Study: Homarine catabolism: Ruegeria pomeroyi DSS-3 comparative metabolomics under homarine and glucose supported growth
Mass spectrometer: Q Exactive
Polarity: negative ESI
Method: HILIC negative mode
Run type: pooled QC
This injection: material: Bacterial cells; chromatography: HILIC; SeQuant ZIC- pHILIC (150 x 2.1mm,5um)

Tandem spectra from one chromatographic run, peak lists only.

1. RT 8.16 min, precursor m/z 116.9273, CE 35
116.9274:999 99.9246:245

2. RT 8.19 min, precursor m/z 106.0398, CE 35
106.0399:999 65.0133:196 64.0180:147 68.5844:20 82.2272:20 55.6524:18 87.1483:18

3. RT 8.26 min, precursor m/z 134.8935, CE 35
134.8936:999 99.9246:22 123.9321:5 123.9776:5

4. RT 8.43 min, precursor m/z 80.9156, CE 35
80.9156:999 65.0133:21 64.0180:6

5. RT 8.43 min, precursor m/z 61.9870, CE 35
61.9872:999 61.9952:255

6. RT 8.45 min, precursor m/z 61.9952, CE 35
61.9872:999 61.9952:256

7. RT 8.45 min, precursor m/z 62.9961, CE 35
62.9961:999

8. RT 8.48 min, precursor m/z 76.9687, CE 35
76.9688:999 59.9661:40

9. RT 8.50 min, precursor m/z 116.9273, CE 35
116.9274:999 99.9246:248 73.0283:8

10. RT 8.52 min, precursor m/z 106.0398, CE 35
106.0399:999 65.0133:184 64.0181:159 94.9310:18 96.1001:15

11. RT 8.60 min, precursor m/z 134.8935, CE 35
134.8936:999 99.9246:25

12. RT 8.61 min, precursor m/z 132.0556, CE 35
91.0290:999 132.0558:712 67.0290:707 105.0445:377 81.0447:230 123.9356:222 58.0278:196 113.0605:187 74.9042:169

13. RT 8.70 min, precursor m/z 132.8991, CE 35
132.8991:999 97.9302:21 106.0400:12 65.0133:12 123.9134:8 101.9579:7

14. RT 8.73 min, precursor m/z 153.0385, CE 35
136.0120:999 153.0386:436 111.0166:97 129.0272:94 110.0325:81 85.0373:16 94.9239:16 67.0055:15

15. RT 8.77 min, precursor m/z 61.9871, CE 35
61.9871:999

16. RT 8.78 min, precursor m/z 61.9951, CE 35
61.9872:999

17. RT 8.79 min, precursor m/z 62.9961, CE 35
62.9961:999 55.0229:8 55.9823:7

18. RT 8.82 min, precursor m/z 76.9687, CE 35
76.9688:999 59.9661:36

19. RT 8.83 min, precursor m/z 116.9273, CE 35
116.9274:999 99.9246:249 73.0282:24 90.0085:6

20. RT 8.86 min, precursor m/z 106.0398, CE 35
106.0399:999 65.0133:228 64.0180:161 84.9507:12 69.0530:11 69.0702:11 70.9892:10

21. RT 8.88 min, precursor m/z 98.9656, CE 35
82.9528:999 94.9725:471 52.0347:443

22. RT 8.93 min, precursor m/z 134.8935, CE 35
134.8936:999 99.9246:25

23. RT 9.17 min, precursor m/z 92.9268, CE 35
92.9268:999 65.0133:149 65.9973:94

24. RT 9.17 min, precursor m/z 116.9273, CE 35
116.9274:999 99.9246:228 73.0283:59 99.0074:6

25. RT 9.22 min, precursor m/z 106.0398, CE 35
106.0398:999 65.0133:238 64.0181:138 74.5704:27 62.8786:22 94.6051:21 68.2398:20 74.5883:20 88.2920:20 89.4111:19 74.5682:19 54.5633:18 71.3911:17

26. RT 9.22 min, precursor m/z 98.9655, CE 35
82.9530:999 61.0679:639

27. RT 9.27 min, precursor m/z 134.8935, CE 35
134.8936:999 99.9246:25

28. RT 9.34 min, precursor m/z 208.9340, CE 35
154.9467:999 72.0904:371 172.9570:352 79.0950:300

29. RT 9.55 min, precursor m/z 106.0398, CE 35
106.0399:999 65.0133:224 64.0180:152 62.9064:12

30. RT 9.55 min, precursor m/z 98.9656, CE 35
71.0989:999 56.3043:992 62.1232:972 55.3805:939 63.1850:916 58.1803:905 80.1926:879 83.3951:877 60.6372:844

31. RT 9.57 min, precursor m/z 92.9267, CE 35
92.9268:999 65.0133:95 66.0317:34 65.9935:32 51.0670:31 68.9530:31 70.9776:31 55.9708:30 66.0107:29

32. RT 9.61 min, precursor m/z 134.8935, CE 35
134.8936:999 99.9246:25

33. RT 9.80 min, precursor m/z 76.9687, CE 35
76.9688:999 59.9661:32

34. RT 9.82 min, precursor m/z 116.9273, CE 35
116.9274:999 99.9246:266 73.0283:48 69.0523:6 112.1508:6 90.0084:5 106.0763:5

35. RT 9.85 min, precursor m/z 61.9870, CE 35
61.9871:999

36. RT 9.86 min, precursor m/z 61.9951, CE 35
61.9871:999

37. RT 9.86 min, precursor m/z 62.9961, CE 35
62.9961:999 60.9919:7

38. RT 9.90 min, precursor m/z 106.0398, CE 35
106.0399:999 65.0133:217 64.0181:137 59.9953:31 66.0463:20 68.9228:18 86.8755:17 82.9788:16 90.0918:15 66.0190:15 57.9531:14

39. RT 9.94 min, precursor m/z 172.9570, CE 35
154.9464:999 172.9571:70 76.9688:29

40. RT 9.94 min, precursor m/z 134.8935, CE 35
134.8936:999 99.9245:26

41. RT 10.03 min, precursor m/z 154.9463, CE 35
154.9464:999 136.9354:6

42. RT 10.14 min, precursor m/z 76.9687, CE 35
76.9688:999 59.9661:37

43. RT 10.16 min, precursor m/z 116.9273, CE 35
116.9274:999 99.9246:254 73.0284:7

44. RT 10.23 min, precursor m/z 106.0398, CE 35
106.0398:999 65.0133:204 64.0181:172 59.9953:61 85.9915:23

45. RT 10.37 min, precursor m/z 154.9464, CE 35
154.9464:999 136.9355:8

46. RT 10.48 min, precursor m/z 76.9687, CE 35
76.9688:999 59.9661:38

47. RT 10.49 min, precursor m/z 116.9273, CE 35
116.9274:999 99.9246:243 73.0284:6

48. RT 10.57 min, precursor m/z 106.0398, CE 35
106.0398:999 65.0133:190 64.0181:171 59.9953:39 65.8937:15

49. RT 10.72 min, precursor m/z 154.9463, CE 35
154.9464:999 123.9834:6

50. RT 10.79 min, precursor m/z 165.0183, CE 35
121.0284:999 165.0188:69 82.0398:27

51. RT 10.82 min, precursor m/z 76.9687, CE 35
76.9688:999 59.9661:37

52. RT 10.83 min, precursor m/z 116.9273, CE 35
116.9274:999 99.9246:240

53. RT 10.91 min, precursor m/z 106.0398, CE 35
106.0398:999 65.0133:186 64.0180:146 59.9952:30 63.0947:11 58.0466:10 78.0092:9 69.9958:9

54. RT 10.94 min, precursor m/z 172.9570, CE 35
154.9464:999 172.9571:68 76.9688:27

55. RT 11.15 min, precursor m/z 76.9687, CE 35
76.9688:999 59.9661:36

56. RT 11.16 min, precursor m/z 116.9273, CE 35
116.9273:999 99.9245:245 73.0283:7

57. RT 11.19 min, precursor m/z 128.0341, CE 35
128.0342:999 82.0285:41 123.9822:28 120.0174:28 90.0403:26 65.0649:25 63.9203:23 65.9534:23

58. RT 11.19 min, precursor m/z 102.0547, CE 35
102.0549:999 56.0128:52 52.5411:45 59.8345:44 93.4197:42

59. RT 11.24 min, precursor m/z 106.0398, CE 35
106.0398:999 65.0133:160 64.0180:149 59.9953:92 65.8811:36

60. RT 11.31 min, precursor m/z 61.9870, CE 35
61.9871:999

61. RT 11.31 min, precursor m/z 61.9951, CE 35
61.9871:999

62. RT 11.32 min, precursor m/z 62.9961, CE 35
62.9961:999 60.9918:6

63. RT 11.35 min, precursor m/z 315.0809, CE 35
146.0449:999 168.0270:325 128.0342:299 102.0548:235 216.2681:13

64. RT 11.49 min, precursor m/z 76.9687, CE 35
76.9688:999 59.9661:37

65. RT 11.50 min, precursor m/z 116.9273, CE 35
116.9274:999 99.9246:236 73.0282:11

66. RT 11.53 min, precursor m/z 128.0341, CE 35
128.0342:999 82.0286:31 84.0442:8 123.9799:6 106.0508:6

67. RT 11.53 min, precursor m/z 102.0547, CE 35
102.0548:999 73.0283:15 80.9966:9 80.9613:9

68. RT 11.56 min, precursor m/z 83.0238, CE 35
83.0238:999 68.0001:24 63.0852:19 63.0830:19

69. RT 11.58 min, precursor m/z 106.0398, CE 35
106.0399:999 65.0133:227 64.0181:155 59.9953:61 67.9803:11

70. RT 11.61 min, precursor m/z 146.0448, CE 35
102.0548:999 128.0342:425 146.0449:190 85.0282:10

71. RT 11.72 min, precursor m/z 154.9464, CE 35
154.9464:999 136.9359:9

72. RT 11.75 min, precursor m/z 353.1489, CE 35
92.0332:999 61.0193:857 74.0227:490 105.0366:308 123.0473:273 118.0400:272 215.7613:81 215.7747:55 89.0416:34 149.0542:24 100.0293:23 90.0176:23 136.0505:20 76.0383:18

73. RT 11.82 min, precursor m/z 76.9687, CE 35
76.9688:999 59.9661:37

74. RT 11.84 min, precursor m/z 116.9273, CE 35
116.9273:999 99.9246:240 73.0282:8

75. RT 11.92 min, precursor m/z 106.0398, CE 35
106.0399:999 65.0133:176 64.0181:140 59.9953:33 79.0290:15 59.9215:12 63.0871:12 75.0786:11 63.0784:11

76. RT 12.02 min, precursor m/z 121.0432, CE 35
77.0533:999 121.0433:162 102.0262:52

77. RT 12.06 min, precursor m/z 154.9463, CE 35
154.9464:999

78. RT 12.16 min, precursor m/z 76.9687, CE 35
76.9688:999 59.9661:35

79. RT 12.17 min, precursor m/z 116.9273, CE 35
116.9274:999 99.9246:230 73.0283:144 99.0076:13

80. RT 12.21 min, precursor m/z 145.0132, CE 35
118.0398:999 101.0231:363 71.9179:158 65.9602:128 65.9848:126 104.0568:126

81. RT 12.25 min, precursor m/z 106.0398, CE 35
106.0398:999 65.0133:188 64.0180:155 59.9953:34 79.0289:12 91.9890:9 65.9623:8

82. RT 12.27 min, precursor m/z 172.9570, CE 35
154.9464:999 172.9571:73 76.9688:28

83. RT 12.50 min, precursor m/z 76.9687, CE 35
76.9688:999 59.9661:39

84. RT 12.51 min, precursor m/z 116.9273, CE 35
116.9273:999 99.9246:236 73.0283:11

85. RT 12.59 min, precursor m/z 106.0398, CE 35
106.0399:999 65.0133:213 64.0181:146 59.9952:32 79.0290:17 55.9171:14 55.9188:11

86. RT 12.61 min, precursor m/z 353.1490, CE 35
61.0193:999 92.0333:976 74.0227:539 105.0367:429 123.0473:301 118.0400:214 215.7636:114 89.0417:69 215.7780:30 149.0547:28 87.0260:27 76.0383:25 136.0508:25 74.9986:19

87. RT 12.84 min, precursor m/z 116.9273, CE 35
116.9274:999 99.9246:253 73.0282:9 90.0086:7

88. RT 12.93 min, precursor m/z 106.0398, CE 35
106.0398:999 65.0133:185 64.0180:158 59.9952:30 65.9134:10 55.9568:9 94.0703:9 65.9436:8 61.0001:8

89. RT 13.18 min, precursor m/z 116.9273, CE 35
116.9274:999 99.9246:238 73.0283:13 90.0086:7

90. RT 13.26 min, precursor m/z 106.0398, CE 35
106.0399:999 65.0133:184 64.0180:161 59.9953:22 79.0288:20 101.9969:10 65.9537:10 75.9958:9

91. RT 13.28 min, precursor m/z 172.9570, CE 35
154.9465:999 172.9572:68 76.9688:32
